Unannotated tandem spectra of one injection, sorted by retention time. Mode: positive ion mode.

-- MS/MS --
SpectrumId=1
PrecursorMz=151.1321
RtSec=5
mz         INTENSITY
=====================
90.0409    3.8
91.0560    3.3
94.0658    3.8
103.0371   3.5
105.0690   5.1
106.0620   3.4
107.0470   3.6
118.0674   3.6
118.9688   3.3
120.0795   5.2
122.0939   3.3
134.0959   33.2
134.9408   3.7
135.1025   100.0
136.1065   8.1
137.1197   4.3
138.0885   3.2
151.1301   14.4

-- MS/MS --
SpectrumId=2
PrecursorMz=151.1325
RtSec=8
mz         INTENSITY
=====================
92.0500    3.4
105.0680   8.9
108.0397   3.0
110.0072   4.3
116.9319   4.4
120.0802   11.9
122.1019   4.5
130.9725   3.2
132.0818   3.0
134.0965   33.6
135.1037   100.0
135.1382   4.2
136.1062   10.7
148.1145   5.9
151.1302   41.0

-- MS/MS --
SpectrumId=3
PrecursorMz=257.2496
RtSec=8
mz         INTENSITY
=====================
105.0708   100.0
105.1059   42.4
124.0138   41.6
133.0625   61.6
136.9566   47.2
147.1207   45.6
158.0688   41.6
158.1038   40.8
168.0293   40.8
169.9126   44.0
181.0791   42.4
189.0218   42.4
189.9889   43.2
196.0466   46.4
209.0661   45.6
213.0524   50.4
213.9243   86.4
230.2068   43.2
233.0630   60.8
237.1459   47.2
253.9176   50.4
255.1400   44.8

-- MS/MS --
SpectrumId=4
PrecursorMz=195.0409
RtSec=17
mz         INTENSITY
=====================
94.0466    10.7
100.9889   8.9
112.9916   8.9
119.0316   28.6
121.0334   8.9
121.0772   10.1
123.0076   9.6
131.0038   11.5
134.0448   10.7
136.0596   100.0
137.0453   17.9
138.0616   10.9
148.9904   9.1
150.9694   9.7
154.0780   12.1
154.9394   9.7
167.0943   10.2
175.0565   9.6
177.0065   10.9
178.0100   11.0
190.9999   9.1
193.0020   9.7

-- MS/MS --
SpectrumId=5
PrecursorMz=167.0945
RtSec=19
mz         INTENSITY
=====================
103.0170   13.4
108.0377   11.4
110.0327   16.9
112.0291   16.5
122.0185   12.6
124.0516   19.3
125.9830   10.8
127.0194   14.6
131.0689   11.6
136.9730   12.4
139.0960   54.2
140.0977   11.4
144.9588   12.2
148.0691   11.8
149.0456   11.8
149.0692   15.6
150.0587   11.0
150.9863   11.0
152.0693   25.4
152.9590   11.8
165.1090   11.8
167.0919   100.0

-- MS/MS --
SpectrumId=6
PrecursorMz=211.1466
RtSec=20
mz         INTENSITY
=====================
97.0128    54.8
101.9491   45.2
105.9360   45.2
109.0994   53.1
110.0349   57.4
121.0443   44.3
128.9511   44.3
136.0638   44.3
136.9304   45.2
137.0405   52.2
143.0315   47.0
150.0562   100.0
152.0576   80.8
153.0641   53.1
164.0520   48.7
171.1029   47.8
172.9799   53.9
174.0703   49.6
175.1195   56.5
193.0184   47.0
207.0333   53.9
209.0600   55.7

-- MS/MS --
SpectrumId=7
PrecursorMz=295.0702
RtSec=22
mz         INTENSITY
=====================
95.0838    6.7
111.9932   7.4
128.9623   7.3
136.0590   11.9
148.0540   7.6
158.9934   8.0
159.0265   100.0
160.0271   8.5
173.0574   7.6
175.0351   6.9
178.9936   7.5
192.9851   6.9
203.0464   11.3
206.0264   7.4
227.9536   6.7
236.0194   7.6
243.0256   12.2
248.0578   7.9
249.0164   6.7
257.2447   8.5
272.0298   14.4
273.0613   6.9

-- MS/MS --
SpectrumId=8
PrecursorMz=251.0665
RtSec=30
mz         INTENSITY
=====================
125.0687   7.1
135.0256   12.0
136.0611   100.0
141.0910   6.5
145.0784   8.0
148.0568   11.6
149.0703   6.1
158.9607   6.3
171.0661   6.4
176.0918   10.1
180.9639   7.1
193.0154   6.8
193.0698   6.0
198.0356   6.6
201.0182   8.1
205.0363   6.0
211.2032   6.3
226.0465   6.0
232.0835   13.9
233.0143   6.8
236.9956   6.0
249.1891   6.6

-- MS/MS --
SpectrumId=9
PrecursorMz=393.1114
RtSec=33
mz         INTENSITY
=====================
115.9427   14.1
149.0242   13.2
154.9394   13.4
163.0694   14.1
189.0190   26.7
193.0356   13.2
196.0577   12.8
207.0284   28.6
211.0372   26.9
212.0255   12.6
233.0326   14.5
238.0667   18.9
239.0317   62.8
240.0379   19.4
257.0418   100.0
275.0563   28.2
276.0570   23.1
282.0763   15.2
296.2105   13.0
344.0951   22.7
349.1426   15.6
350.1213   15.2

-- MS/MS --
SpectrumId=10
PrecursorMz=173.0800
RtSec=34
mz         INTENSITY
=====================
116.9305   7.8
118.0458   10.5
122.0425   12.7
125.0776   6.5
127.0843   9.8
129.9768   8.1
130.0657   9.2
130.9657   7.0
131.0021   11.9
133.9225   7.0
135.1019   6.5
136.9332   8.7
140.9540   4.8
148.9780   9.3
149.0655   8.5
150.0113   7.8
153.0893   10.0
154.9219   7.5
154.9392   6.6
155.0788   7.3
171.0642   18.5
173.0783   100.0

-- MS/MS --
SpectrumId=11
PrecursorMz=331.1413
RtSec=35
mz         INTENSITY
=====================
97.9697    8.7
105.0741   9.1
131.0072   9.4
152.0029   8.3
177.0313   11.7
177.0619   100.0
179.0761   8.1
189.9888   8.1
193.0304   9.4
195.0197   8.7
211.0037   8.6
234.9993   8.9
249.9941   18.8
251.1092   8.1
252.0390   9.0
258.0536   8.2
265.1738   11.7
273.1139   8.5
275.0602   9.9
285.9937   9.5
293.0609   8.7
314.3844   10.3

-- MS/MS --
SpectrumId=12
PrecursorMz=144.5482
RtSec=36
mz         INTENSITY
=====================
96.0000    25.0
99.0263    26.5
103.9561   27.9
104.0060   30.4
112.0196   85.3
113.0282   89.3
114.0326   53.9
122.0183   24.5
126.0365   100.0
127.0405   44.1
128.0339   24.0
128.9510   25.5
133.0694   38.2

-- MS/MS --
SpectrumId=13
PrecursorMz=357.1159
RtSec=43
mz         INTENSITY
=====================
151.0278   7.0
171.0765   6.2
175.9630   6.3
188.0050   11.5
188.0657   15.5
189.0223   13.8
191.0788   100.0
192.0792   6.3
195.1224   6.2
207.0346   17.5
208.0508   6.5
209.0897   15.4
215.9993   6.1
253.0522   6.1
267.0773   6.7
273.0170   6.8
281.0541   6.6
295.9294   6.5
323.0745   6.9
355.0548   11.7
355.2812   6.6
357.1111   15.8

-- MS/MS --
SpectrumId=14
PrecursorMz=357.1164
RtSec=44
mz         INTENSITY
=====================
101.0027   11.5
141.9978   17.2
147.9403   12.1
147.9861   14.3
150.9789   12.7
169.0005   13.3
169.9902   12.7
175.0061   12.3
189.0254   12.1
191.0798   100.0
192.0811   13.1
207.0350   30.7
245.0874   13.9
260.0426   12.7
267.0800   19.6
268.0169   12.3
272.0557   11.4
278.0860   12.3
278.3018   12.7
290.0465   11.9
292.0633   13.3
331.0631   12.3

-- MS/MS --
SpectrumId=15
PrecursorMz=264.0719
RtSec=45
mz         INTENSITY
=====================
123.0250   8.1
124.0092   8.2
139.0935   8.5
149.0318   36.6
150.0706   7.9
152.9538   8.3
162.0543   10.7
169.0497   8.2
176.0527   13.5
181.0976   11.7
189.0195   8.4
197.0174   7.5
203.0778   100.0
214.0542   13.0
217.0595   7.7
221.0654   7.6
221.0950   13.8
234.0757   7.8
235.0663   10.8
241.0772   10.9
247.1098   10.2
264.0702   10.2

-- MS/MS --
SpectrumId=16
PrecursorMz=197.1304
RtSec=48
mz         INTENSITY
=====================
98.0623    15.8
121.0398   13.3
123.0625   10.5
135.0950   17.0
136.0752   10.5
138.0393   12.1
138.0814   16.3
154.0682   12.6
154.9639   14.6
155.0779   10.0
155.9664   10.0
158.9983   16.3
161.0552   16.3
171.1123   14.6
176.9624   10.9
177.0074   11.2
181.9800   10.7
183.9775   15.8
184.0666   10.5
193.0403   13.7
195.0252   12.1
197.1280   100.0

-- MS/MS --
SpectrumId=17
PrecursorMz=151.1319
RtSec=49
mz         INTENSITY
=====================
91.0538    6.3
103.0520   4.5
104.0455   4.0
105.0691   30.4
107.0475   9.4
110.9718   5.9
120.0802   13.6
120.1023   5.2
122.0160   5.1
122.0930   5.1
124.9863   5.8
126.0744   5.5
132.0033   9.2
133.0050   5.5
133.0639   5.2
134.0967   32.8
134.9462   4.4
135.0302   5.4
135.1034   100.0
136.1079   12.4
149.0945   4.5
151.1299   29.4

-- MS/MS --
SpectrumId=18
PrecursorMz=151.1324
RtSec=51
mz         INTENSITY
=====================
91.0520    5.1
103.0530   31.7
105.0698   37.4
106.0731   4.6
107.0489   5.1
107.0798   4.4
116.9347   6.9
119.0750   5.3
120.0806   13.8
122.0930   12.0
124.0181   4.8
125.0864   9.1
129.0164   3.9
132.0026   14.1
133.0624   4.8
134.0946   23.9
134.9399   4.2
135.1033   100.0
136.1093   10.3
146.0483   5.5
149.1820   5.2
151.1312   26.7

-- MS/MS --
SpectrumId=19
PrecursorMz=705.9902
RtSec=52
mz         INTENSITY
=====================
225.0571   15.7
274.0320   13.0
274.0683   11.8
367.8914   10.6
393.9702   12.6
409.1721   11.4
421.1462   11.0
484.5352   10.8
487.0354   11.2
495.3894   15.7
506.6101   13.0
533.9671   10.2
539.0239   10.2
540.4155   11.4
559.1379   10.6
569.3803   12.2
582.0164   11.6
602.0207   14.5
644.0061   100.0
645.0146   13.3
647.0097   12.0
705.9798   39.6

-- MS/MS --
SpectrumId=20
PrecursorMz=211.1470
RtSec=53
mz         INTENSITY
=====================
73.0075    93.4
96.0780    73.4
113.0359   68.0
114.0900   64.0
138.1281   60.0
141.1075   70.7
143.9977   72.0
153.0621   85.3
156.1553   73.4
158.9757   86.7
166.0563   65.4
167.0105   100.0
169.0574   76.0
169.1325   69.3
173.0083   64.0
182.9827   72.0
183.1462   69.3
189.0271   80.1
191.0243   64.0
201.9447   86.7
207.0299   72.0
209.0913   96.1

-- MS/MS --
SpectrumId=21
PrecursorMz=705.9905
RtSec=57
mz         INTENSITY
=====================
306.9792   7.4
307.0838   7.1
335.1800   7.1
347.0333   11.5
403.1440   8.6
412.0111   7.3
434.4164   10.8
455.9691   9.9
501.0754   9.7
518.0245   11.1
532.9146   11.1
562.0104   9.0
576.4398   10.8
602.0211   12.0
622.0309   9.7
636.0915   8.4
644.0106   100.0
645.0120   36.2
645.8813   7.6
657.9647   7.3
690.0007   8.9
705.9825   17.9

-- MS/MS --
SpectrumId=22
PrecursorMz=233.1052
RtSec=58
mz         INTENSITY
=====================
105.0707   11.5
111.0473   14.9
130.9997   19.2
133.0027   13.9
141.0200   11.9
146.9734   11.3
147.9800   11.1
161.1006   12.2
167.0026   15.8
169.0175   15.4
178.9748   11.9
181.0200   14.9
182.0604   12.8
186.1432   13.6
189.0217   52.9
190.9665   13.2
197.9626   14.9
207.0327   100.0
225.0427   33.3
229.0605   15.6
231.1617   14.9
233.1024   24.5

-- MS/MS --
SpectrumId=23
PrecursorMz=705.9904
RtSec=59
mz         INTENSITY
=====================
165.0243   9.9
296.8991   9.6
337.1029   10.1
390.4547   14.8
406.9410   12.3
416.9583   9.9
419.0822   10.8
422.0780   13.5
431.0507   9.6
432.0843   10.8
459.1531   9.6
484.0097   15.0
484.9296   15.9
553.1336   13.7
582.0198   11.2
603.0241   18.2
619.8785   10.3
621.8124   15.2
622.0010   11.4
632.8883   11.2
644.0081   100.0
645.0155   24.9

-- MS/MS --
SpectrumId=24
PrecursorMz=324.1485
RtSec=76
mz         INTENSITY
=====================
110.0723   13.2
125.0978   11.3
130.0660   11.5
131.0706   11.3
135.1181   11.7
159.0887   15.0
167.0908   35.4
170.0562   11.5
178.0840   13.6
189.0248   13.4
195.0940   24.1
224.1147   11.5
225.1199   11.8
249.1388   11.7
253.0777   11.5
267.0371   14.0
267.1087   12.6
275.0874   11.8
285.2764   31.6
289.2473   12.4
304.0296   14.0
324.1453   100.0

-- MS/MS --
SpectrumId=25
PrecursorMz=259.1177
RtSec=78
mz         INTENSITY
=====================
105.0685   11.0
137.0776   16.0
142.0145   11.2
155.0333   12.0
167.9827   10.8
168.0524   14.8
171.1132   13.2
180.0681   10.6
187.0813   10.8
188.9998   10.8
193.0143   11.4
195.9769   11.0
207.0303   11.6
212.0631   11.4
218.9254   10.8
219.0491   11.0
219.9897   11.6
223.0584   12.4
237.1151   13.6
255.0731   12.4
257.2446   28.9
259.1140   100.0

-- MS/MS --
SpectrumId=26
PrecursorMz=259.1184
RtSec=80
mz         INTENSITY
=====================
105.0718   35.4
107.0469   39.4
111.0536   38.1
116.0691   42.2
124.1134   39.4
130.9998   37.4
143.9491   40.8
146.0725   39.4
147.0603   42.9
167.0065   42.9
174.9929   38.1
180.0628   42.2
183.0285   38.8
186.0564   39.4
195.0252   40.1
207.0474   37.4
219.2111   37.4
221.0299   37.4
236.9496   42.2
245.0625   38.8
257.0822   100.0
257.2433   52.4

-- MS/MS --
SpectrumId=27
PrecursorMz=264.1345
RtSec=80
mz         INTENSITY
=====================
84.9352    11.3
107.0840   11.1
108.9767   13.3
119.0511   10.0
144.0494   12.3
146.9968   11.0
160.9971   11.6
170.0474   11.0
171.1106   14.8
189.0216   10.3
193.1592   10.6
201.0972   15.0
207.0309   16.8
215.0761   10.3
216.0803   11.3
217.1387   10.1
223.0970   11.5
231.0863   11.6
232.1401   11.1
234.1244   11.6
243.1161   11.5
264.1309   100.0

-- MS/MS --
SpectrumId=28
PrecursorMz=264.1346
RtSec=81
mz         INTENSITY
=====================
97.0637    13.2
107.0552   13.9
122.1018   13.5
141.1056   14.3
152.0200   12.8
169.0989   14.7
183.0070   16.3
183.0581   11.7
189.0202   13.0
193.0071   11.9
195.1141   13.2
207.0321   22.3
215.0790   15.6
215.2045   13.9
216.0821   11.9
223.1207   13.9
232.1394   12.4
248.1033   13.7
249.0666   13.5
253.0334   12.4
261.0642   13.0
264.1308   100.0

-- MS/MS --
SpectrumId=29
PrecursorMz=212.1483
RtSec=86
mz         INTENSITY
=====================
95.0702    48.2
98.9769    48.2
105.0671   51.8
111.9700   41.8
125.9851   58.2
128.9487   50.9
128.9759   57.3
138.1305   44.5
140.0858   41.8
144.0901   43.6
146.0581   50.0
152.0127   44.5
154.0734   50.0
155.1573   58.2
156.9099   59.1
159.0912   58.2
171.9916   53.6
175.0693   47.3
183.1469   80.9
194.1147   100.0
204.9423   51.8
212.1461   68.2

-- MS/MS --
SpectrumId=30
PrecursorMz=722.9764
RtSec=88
mz         INTENSITY
=====================
183.0339   16.4
247.0824   11.2
305.9377   14.4
317.9903   11.6
351.9557   10.7
412.0380   14.9
449.1655   15.1
454.1350   12.0
521.0141   14.0
566.7623   11.6
602.0457   16.0
606.3914   10.7
622.0311   10.5
623.0540   12.3
644.0129   100.0
645.0146   22.3
646.0284   10.7
656.7197   14.7
659.9678   12.5
695.9840   12.3
720.7936   11.8
722.9838   28.9

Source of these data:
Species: Fusobacterium periodonticum
Instrument: maXis
Preparation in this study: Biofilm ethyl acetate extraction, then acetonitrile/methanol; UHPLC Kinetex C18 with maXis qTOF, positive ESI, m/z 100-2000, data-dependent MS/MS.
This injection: material: biofilm extract
Title: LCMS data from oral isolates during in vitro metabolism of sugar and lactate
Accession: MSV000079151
